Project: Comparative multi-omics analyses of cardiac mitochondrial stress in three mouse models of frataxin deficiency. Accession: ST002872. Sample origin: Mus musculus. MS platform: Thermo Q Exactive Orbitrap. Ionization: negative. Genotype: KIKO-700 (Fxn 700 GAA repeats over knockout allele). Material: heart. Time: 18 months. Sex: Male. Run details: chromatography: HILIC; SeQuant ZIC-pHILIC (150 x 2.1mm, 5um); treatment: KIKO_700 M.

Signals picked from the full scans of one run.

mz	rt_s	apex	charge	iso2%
150.998	17	6.8e5	-	-
122.025	17	2.9e5	-	-
129.019	19	6.9e5	-	-
122.025	28	2.8e5	-	-
122.025	33	3.0e5	-	-
155.002	34	1.7e5	-	-
122.025	49	2.7e5	-	-
155.002	49	1.6e5	-	-
122.025	74	2.4e5	-	-
122.025	85	2.4e5	-	-
155.002	85	1.6e5	-	-
122.025	99	2.4e5	-	-
122.025	103	2.2e5	-	-
88.004	111	1.1e6	-	-
129.019	112	5.9e5	-	-
165.041	112	2.1e5	-	-
209.949	112	2.0e5	1	14
417.322	113	1.7e6	1	4
434.266	114	3.5e5	1	-
374.245	114	2.8e5	1	-
389.291	114	1.8e5	1	-
426.967	116	4.3e5	1	5
350.125	116	1.6e5	-	-
265.148	117	1.5e7	1	4
397.086	117	1.6e5	1	-
283.264	119	8.1e5	1	2
150.998	119	6.5e5	-	-
483.317	119	2.1e5	1	-
239.060	121	2.6e5	-	-
249.153	123	1.8e5	1	-
255.233	124	8.3e5	1	-
305.179	126	8.1e5	1	4
168.989	128	6.3e6	1	-
212.979	128	2.8e6	1	-
239.129	128	1.8e5	1	-
89.024	129	1.4e6	-	-
112.052	135	3.4e6	-	-
199.170	135	1.2e6	1	-
289.184	138	1.8e5	1	-
89.024	141	1.3e6	-	-
